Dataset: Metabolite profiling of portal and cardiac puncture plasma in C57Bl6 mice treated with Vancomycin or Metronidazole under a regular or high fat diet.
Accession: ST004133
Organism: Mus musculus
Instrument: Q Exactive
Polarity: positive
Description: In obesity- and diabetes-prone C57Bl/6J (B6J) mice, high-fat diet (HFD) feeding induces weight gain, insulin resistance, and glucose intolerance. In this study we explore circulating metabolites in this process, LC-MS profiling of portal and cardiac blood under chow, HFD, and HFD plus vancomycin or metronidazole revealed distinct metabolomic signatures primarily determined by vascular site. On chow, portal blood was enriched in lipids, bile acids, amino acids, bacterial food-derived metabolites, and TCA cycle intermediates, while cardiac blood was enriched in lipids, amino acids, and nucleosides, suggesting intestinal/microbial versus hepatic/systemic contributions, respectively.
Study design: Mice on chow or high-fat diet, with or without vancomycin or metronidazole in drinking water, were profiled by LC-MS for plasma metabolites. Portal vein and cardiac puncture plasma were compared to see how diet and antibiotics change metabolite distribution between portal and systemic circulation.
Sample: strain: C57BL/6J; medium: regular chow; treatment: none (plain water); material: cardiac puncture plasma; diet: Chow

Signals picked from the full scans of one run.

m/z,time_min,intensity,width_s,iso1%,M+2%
184.985,2.04,3.7e5,10,-,-
460.266,2.04,2.1e5,13,-,-
232.153,2.04,8.8e5,8,-,-
102.127,2.04,4.6e5,9,-,-
79.021,2.05,4.8e5,84,-,-
350.251,2.05,1.8e5,16,-,-
130.060,2.07,4.8e5,20,-,-
369.349,2.08,1.1e6,17,28,-
86.096,2.10,2.4e5,7,-,-
85.039,2.10,2.2e5,18,-,-
74.096,2.10,1.5e6,7,-,-
250.986,2.13,3.2e5,17,-,-
269.173,2.22,2.9e5,12,18,-
225.998,2.24,7.0e5,6,10,-
294.168,2.24,2.0e5,6,-,-
253.142,2.24,2.5e5,9,-,-
271.152,2.25,1.3e6,5,16,-
296.183,2.25,3.6e5,6,20,-
333.188,2.25,2.9e5,6,15,-
206.101,2.25,2.7e5,14,-,-
289.162,2.25,2.9e5,7,-,-
189.075,2.25,2.0e5,7,-,-
171.064,2.26,1.7e5,22,-,-
144.981,2.27,4.2e5,1,-,-
86.096,2.27,3.3e5,1,-,-
146.979,2.27,2.7e5,1,-,-
112.075,2.27,2.6e5,10,-,-
371.121,2.27,4.1e5,4,-,-
313.160,2.28,1.2e6,3,-,-
336.235,2.28,8.2e5,5,19,-
372.125,2.29,8.4e5,6,14,-
314.163,2.29,1.8e5,3,-,-
268.152,2.29,4.5e5,9,-,-
266.137,2.29,4.1e5,9,-,-
380.334,2.29,3.3e5,3,25,-
203.090,2.30,1.4e6,5,10,-
137.059,2.30,5.7e5,1,12,-
195.075,2.30,3.0e5,4,-,-
181.085,2.30,2.1e5,4,-,-
218.109,2.30,2.0e5,3,-,-
149.059,2.30,1.9e5,7,-,-
158.153,2.30,1.9e5,7,-,-
151.075,2.30,2.2e6,3,9,-
220.117,2.30,1.1e6,8,9,-
277.162,2.30,9.7e5,2,14,-
234.132,2.30,6.7e5,3,9,-
188.099,2.30,6.2e5,4,-,-
159.064,2.30,4.6e5,2,-,-
261.131,2.30,4.0e5,3,-,-
373.137,2.30,3.1e5,2,23,-
299.144,2.30,2.6e5,2,-,-
205.106,2.30,2.3e5,3,-,-
489.206,2.30,2.2e5,2,-,-
105.069,2.30,1.8e5,3,-,-
123.080,2.31,2.0e6,3,9,-
241.142,2.31,2.0e6,3,17,-
315.131,2.31,1.2e6,3,21,-
173.080,2.31,1.0e6,2,11,-
248.147,2.31,7.6e5,7,-,-
155.069,2.31,6.9e5,2,11,-
225.111,2.31,6.9e5,3,12,-
256.225,2.31,6.5e5,2,17,-
172.169,2.31,4.3e5,2,-,-
127.075,2.31,2.3e5,2,-,-
278.158,2.31,2.2e5,2,-,-
391.147,2.31,1.8e5,4,-,-
243.121,2.31,2.2e6,2,14,5
211.168,2.31,1.4e6,2,17,-
173.116,2.31,1.2e6,2,11,-
141.090,2.31,9.2e5,6,10,-
273.252,2.31,9.0e5,2,17,-
155.106,2.31,8.1e5,3,13,-
175.147,2.31,6.0e5,2,-,-
137.095,2.31,3.5e5,4,-,-
208.059,2.31,3.1e5,9,-,-
105.090,2.31,3.1e5,3,-,-
250.176,2.31,2.7e5,2,-,-
190.143,2.31,2.6e5,2,-,-
152.070,2.31,2.1e5,8,-,-
81.069,2.31,2.1e5,4,-,-
109.101,2.31,2.0e5,2,-,-
154.085,2.31,2.0e5,3,-,-
161.132,2.31,1.9e5,2,-,-
141.054,2.31,1.9e5,4,-,-
386.140,2.31,1.9e5,2,-,-
193.158,2.32,1.1e6,2,16,-
559.170,2.32,6.0e5,2,26,-
197.153,2.32,4.3e5,2,-,-
95.085,2.32,4.1e5,3,-,-
167.106,2.32,3.7e5,3,-,-
211.132,2.32,3.7e5,4,-,-
540.231,2.32,3.6e5,2,32,-
209.116,2.32,3.5e5,3,-,-
179.142,2.32,3.4e5,2,-,-
258.204,2.32,2.9e5,2,-,-
265.080,2.32,2.6e5,2,-,-
191.127,2.32,2.4e5,3,-,-
300.287,2.32,2.1e5,2,-,-
185.030,2.32,2.1e5,2,-,-
326.303,2.32,1.9e5,2,-,-
237.147,2.32,1.8e5,5,-,-
263.147,2.32,2.6e6,3,12,3
153.090,2.32,1.1e6,2,10,-
285.129,2.32,1.1e6,2,12,-
246.058,2.32,1.0e6,2,-,-
363.217,2.32,9.3e5,10,24,-
166.085,2.32,8.2e5,2,9,-
334.145,2.32,7.4e5,5,-,-
224.184,2.32,6.9e5,3,11,-
438.376,2.32,4.4e5,3,24,-
377.168,2.32,4.1e5,2,19,-
452.392,2.32,3.9e5,3,32,-
87.080,2.32,3.7e5,3,-,-
73.064,2.32,2.8e5,2,-,-
466.407,2.32,2.7e5,2,-,-
345.142,2.32,2.6e5,2,-,-
645.287,2.32,2.0e5,2,-,-
177.090,2.32,9.0e5,6,12,-
131.106,2.32,5.2e5,3,-,-
200.163,2.32,4.6e5,3,-,-
217.161,2.32,3.0e5,3,-,-
346.145,2.32,2.3e5,2,-,-
303.178,2.32,1.8e5,3,-,-
159.101,2.32,1.8e5,4,-,-
218.153,2.32,1.8e5,2,-,-
195.101,2.33,1.1e6,5,14,-
145.060,2.33,2.7e5,3,-,-
224.090,2.33,2.1e5,4,-,-
289.246,2.33,1.8e5,2,-,-
615.428,2.33,2.3e6,3,38,8
308.204,2.33,6.4e5,5,17,-
253.052,2.33,6.4e5,3,-,-
230.174,2.33,5.7e5,3,14,-
232.068,2.34,6.6e5,4,-,-
212.163,2.34,5.5e5,3,17,-
424.360,2.34,4.4e5,4,27,-
370.059,2.34,3.2e5,3,-,-
189.063,2.34,2.7e5,4,-,-
182.018,2.34,2.3e5,4,-,-
276.179,2.34,6.9e5,5,-,-
232.131,2.34,1.7e5,2,-,-
186.148,2.35,3.7e5,5,-,-
244.225,2.35,3.6e5,2,-,-
139.075,2.35,5.8e5,4,11,-
113.034,2.35,1.8e5,4,-,-
342.064,2.36,8.6e5,4,14,6
249.031,2.36,3.2e5,2,-,-
275.080,2.36,2.1e5,5,-,-
276.128,2.36,1.8e5,5,-,-
198.148,2.36,4.5e5,4,16,-
242.210,2.37,5.7e5,4,-,-
191.106,2.37,4.3e5,4,17,-
217.055,2.37,8.6e5,9,7,-
216.158,2.37,4.7e5,5,-,-
353.245,2.37,2.7e5,5,-,-
242.173,2.37,2.3e5,5,-,-
203.076,2.38,8.0e5,8,-,-
302.230,2.38,4.6e5,6,16,-
389.266,2.38,3.3e5,5,31,-
274.076,2.38,2.3e6,6,-,-
424.303,2.38,1.0e6,5,27,-
74.096,2.38,7.2e5,57,-,-
128.045,2.38,5.1e5,8,-,-
407.276,2.38,5.0e5,6,27,-
212.091,2.38,3.3e5,7,-,-
171.050,2.38,2.7e5,7,-,-
361.137,2.39,1.5e6,10,21,-
102.091,2.39,2.4e5,4,-,-
196.169,2.39,2.0e5,5,-,-
149.026,2.39,9.6e5,6,6,-
171.148,2.39,7.3e5,114,11,-
174.050,2.40,7.7e5,9,8,-
357.276,2.40,1.8e5,5,27,-
172.132,2.40,1.8e6,6,-,-
394.219,2.40,2.9e5,6,26,-
288.215,2.44,6.7e5,6,22,-
184.132,2.44,3.0e5,8,13,-
219.021,2.44,1.8e5,5,-,-
391.281,2.44,8.4e5,9,-,-
202.143,2.44,3.2e5,16,-,-
137.070,2.44,2.2e5,6,-,-
392.285,2.45,2.3e5,10,19,-
427.322,2.46,2.9e5,7,20,-
683.127,2.47,2.2e5,6,-,-
682.121,2.48,2.4e5,8,-,-
426.318,2.48,1.1e6,8,-,-
373.271,2.48,6.2e5,9,25,-
412.303,2.48,3.0e5,8,26,-
173.164,2.48,1.9e5,6,-,-
216.194,2.50,1.2e6,6,11,-
274.199,2.50,5.8e5,8,17,-
332.252,2.50,3.2e5,18,-,-
269.184,2.50,2.8e5,22,20,-
377.266,2.50,2.1e5,8,-,-
355.260,2.50,1.9e5,9,-,-
132.101,2.50,1.9e6,17,8,-
170.117,2.50,9.7e5,11,10,-
158.117,2.50,2.0e5,15,-,-
127.049,2.52,9.5e5,8,-,-
188.127,2.53,5.1e5,11,13,-
114.029,2.55,3.0e5,14,-,-
128.106,2.55,2.3e5,30,-,-
295.046,2.55,2.3e5,19,-,-
127.049,2.55,1.2e6,3,-,-
146.059,2.55,2.0e5,8,-,-
251.183,2.56,3.7e5,13,-,-
171.075,2.56,1.1e6,15,-,-
319.126,2.57,1.9e5,18,-,-
86.096,2.58,4.1e5,20,-,-
156.101,2.59,8.5e5,19,10,-
461.855,2.59,1.8e5,12,-,-
151.005,2.60,7.9e5,20,-,-
223.025,2.60,6.1e5,20,-,-
177.090,2.61,7.4e5,9,14,-
247.053,2.61,6.8e5,10,11,-
172.071,2.63,5.3e5,10,-,-
228.158,2.65,1.9e5,14,14,-
193.142,2.66,8.8e5,14,-,-
135.101,2.69,3.4e5,133,-,-
117.090,2.69,1.8e5,14,-,-
194.080,2.70,2.1e6,13,-,-
338.047,2.70,5.4e5,56,-,-
221.091,2.70,2.2e5,15,-,-
219.075,2.71,8.0e5,15,12,-
260.076,2.72,3.6e5,15,-,-
208.042,2.72,2.2e5,12,-,-
195.083,2.72,2.2e5,14,-,-
273.096,2.74,4.6e5,15,-,-
259.187,2.78,3.2e5,11,17,-
234.086,2.80,1.3e6,18,12,-
174.112,2.80,7.1e5,15,-,-
74.060,2.81,4.2e5,10,-,-
201.101,2.83,1.8e5,15,-,-
186.111,2.83,2.3e5,16,-,-
166.052,2.83,1.7e5,15,-,-
232.117,2.85,2.2e5,15,13,-
247.106,2.85,2.6e6,15,15,1
233.090,2.85,1.8e6,13,12,-
130.064,2.85,3.4e5,13,11,-
250.986,2.85,3.2e5,54,-,-
224.090,2.85,1.8e5,12,18,-
263.104,2.85,2.6e5,16,-,-
174.050,2.88,2.5e6,11,-,-
237.168,2.88,2.4e5,19,-,-
172.096,2.90,2.6e5,22,-,-
160.096,2.91,4.4e5,14,-,-
181.052,2.91,1.0e6,18,-,-
249.081,2.91,4.0e5,18,-,-
165.111,2.91,3.2e5,16,-,-
448.048,2.91,2.3e5,55,-,-
243.096,2.92,6.7e5,20,-,-
294.138,2.92,4.6e5,18,-,-
373.271,2.93,5.9e5,20,-,-
711.063,2.93,4.8e5,54,-,-
266.057,2.93,3.2e5,15,-,-
106.064,2.93,4.1e5,13,-,-
267.096,2.93,3.4e5,18,-,-
158.080,2.93,3.9e5,13,12,-
137.070,2.95,3.3e5,10,-,-
221.120,2.97,5.0e5,19,-,-
337.173,2.97,2.6e5,19,-,-
144.981,2.97,2.3e5,1,-,-
99.043,3.00,4.9e5,21,-,-
497.057,3.00,1.9e5,45,-,-
177.042,3.00,1.9e5,55,-,-
117.054,3.01,7.3e5,2,-,-
81.033,3.01,4.8e5,20,7,-
336.050,3.01,2.9e5,55,-,-
179.127,3.01,4.0e5,19,-,-
355.260,3.02,3.4e5,20,-,-
262.036,3.02,2.5e5,10,14,-
715.058,3.02,5.0e5,54,-,-
340.045,3.02,4.1e5,55,-,-
446.051,3.02,3.3e5,56,-,-
444.054,3.02,3.0e5,55,-,-
499.054,3.02,2.2e5,46,-,-
117.054,3.03,8.7e5,2,-,-
713.060,3.03,5.6e5,55,-,-
717.055,3.03,2.8e5,54,-,-
709.066,3.03,2.7e5,55,11,-
91.021,3.03,1.8e5,11,-,-
245.075,3.03,2.4e6,21,10,-
76.272,3.03,3.2e5,11,-,-
285.045,3.04,2.0e5,55,-,-
501.051,3.04,1.7e5,44,-,-
128.045,3.05,4.1e5,6,-,-
97.039,3.06,3.2e5,13,-,-
133.049,3.06,2.0e5,20,-,-
111.055,3.07,4.3e5,2,-,-
229.080,3.07,1.8e5,20,-,-
171.050,3.08,2.3e5,16,-,-
348.124,3.09,3.3e5,18,-,-
427.322,3.09,2.4e5,19,-,-
144.981,3.10,2.0e5,1,-,-
130.085,3.11,7.3e5,6,-,-
111.055,3.12,7.3e5,4,-,-
230.137,3.12,1.8e5,15,-,-
130.086,3.14,7.0e5,9,-,-
203.076,3.14,5.1e5,16,-,-
76.272,3.14,3.5e5,6,-,-
117.054,3.15,5.9e5,4,-,-
128.045,3.15,4.3e5,5,-,-
208.096,3.15,3.0e5,12,-,-
286.210,3.16,2.2e6,18,-,-
347.121,3.16,1.7e6,18,-,-
269.184,3.16,1.2e6,18,15,-
251.101,3.16,9.6e5,11,-,-
426.318,3.16,7.9e5,20,-,-
212.163,3.16,9.7e5,16,13,-
342.042,3.16,2.0e5,55,-,-
131.117,3.17,5.3e5,14,-,-
76.271,3.17,2.5e5,9,-,-
111.055,3.18,6.6e5,4,-,-
194.047,3.19,1.0e6,8,9,-
130.049,3.19,4.9e5,8,-,-
224.090,3.19,2.2e5,9,-,-
668.453,3.20,3.2e5,22,-,-
113.036,3.20,1.8e5,3,-,-
331.268,3.20,1.8e5,17,-,-
146.080,3.21,2.5e5,18,-,-
287.214,3.21,3.2e5,18,-,-
76.271,3.21,2.4e5,1,-,-
223.153,3.22,5.4e5,20,-,-
76.272,3.22,4.3e5,5,-,-
708.445,3.22,2.1e5,20,-,-
291.168,3.23,1.3e6,19,17,-
86.096,3.24,3.7e5,19,-,-
731.521,3.25,2.6e5,28,-,-
688.169,3.25,1.9e5,15,24,-
685.168,3.26,1.3e6,15,41,36
74.351,3.26,2.5e5,1,-,-
124.086,3.29,1.6e6,2,-,-
682.120,3.29,1.7e5,20,-,-
74.350,3.30,4.1e5,7,-,-
74.350,3.30,2.4e5,3,-,-
634.173,3.31,3.2e5,12,-,-
673.177,3.31,3.4e5,12,-,-
669.147,3.32,5.9e5,13,-,-
144.981,3.33,6.3e5,2,-,-
146.979,3.33,3.4e5,4,-,-
655.152,3.33,2.3e5,13,-,-
678.170,3.33,1.9e5,10,-,-
632.166,3.34,2.3e6,14,46,-
665.164,3.34,5.1e5,8,-,-
653.153,3.34,7.8e5,13,-,-
670.141,3.34,4.9e5,16,-,-
614.176,3.35,1.0e6,11,40,-
667.179,3.35,8.7e5,12,33,-
684.138,3.35,6.5e5,10,40,-
700.132,3.35,6.1e5,10,48,-
654.147,3.35,5.7e5,12,-,-
657.198,3.35,5.3e5,10,40,-
74.351,3.35,5.2e5,5,-,-
611.245,3.35,4.8e5,9,34,17
654.126,3.35,3.5e5,14,-,-
619.158,3.35,3.2e5,9,-,-
649.169,3.35,3.1e5,7,-,-
648.161,3.35,2.4e5,10,-,-
656.125,3.35,2.0e5,11,40,-
74.463,3.35,1.8e5,12,-,-
672.175,3.36,1.6e6,12,-,-
652.149,3.37,2.2e6,12,-,-
686.136,3.37,2.2e5,11,-,-
702.129,3.37,2.0e5,10,-,-
668.143,3.37,1.7e6,15,-,-
199.143,3.38,1.0e6,15,-,-
774.213,3.39,6.7e5,10,-,-
74.351,3.39,4.8e5,4,-,-
116.045,3.41,3.8e5,3,-,-
775.217,3.41,3.4e5,9,-,-
790.209,3.41,1.8e5,8,-,-
631.158,3.42,5.1e5,15,-,-
116.045,3.43,5.3e5,1,-,-
697.205,3.44,3.8e5,18,-,-
74.351,3.44,3.4e5,3,-,-
674.129,3.44,2.2e5,17,44,36
114.091,3.44,9.7e5,13,8,-
667.135,3.45,2.0e6,19,-,-
666.126,3.47,6.4e5,13,-,-
703.134,3.48,5.3e5,8,-,-
669.131,3.48,5.0e5,13,-,-
651.139,3.48,3.5e5,16,-,-
650.131,3.48,3.5e5,7,-,-
74.060,3.48,2.4e5,14,-,-
702.103,3.48,2.0e5,7,-,-
165.111,3.49,3.8e5,18,-,-
705.132,3.49,3.6e5,7,-,-
704.138,3.50,2.1e5,7,-,-
223.987,3.51,3.4e5,55,-,-
208.063,3.52,5.7e5,11,-,-
114.054,3.54,2.1e5,14,-,-
132.065,3.55,1.8e5,14,-,-
299.977,3.56,1.7e5,16,17,-
281.194,3.56,1.7e5,21,-,-
239.138,3.57,2.1e5,12,-,-
211.188,3.60,9.9e5,15,-,-
270.168,3.60,3.2e5,13,-,-
131.056,3.61,2.7e5,13,-,-
231.071,3.62,1.2e6,15,-,-
188.065,3.62,7.0e5,16,-,-
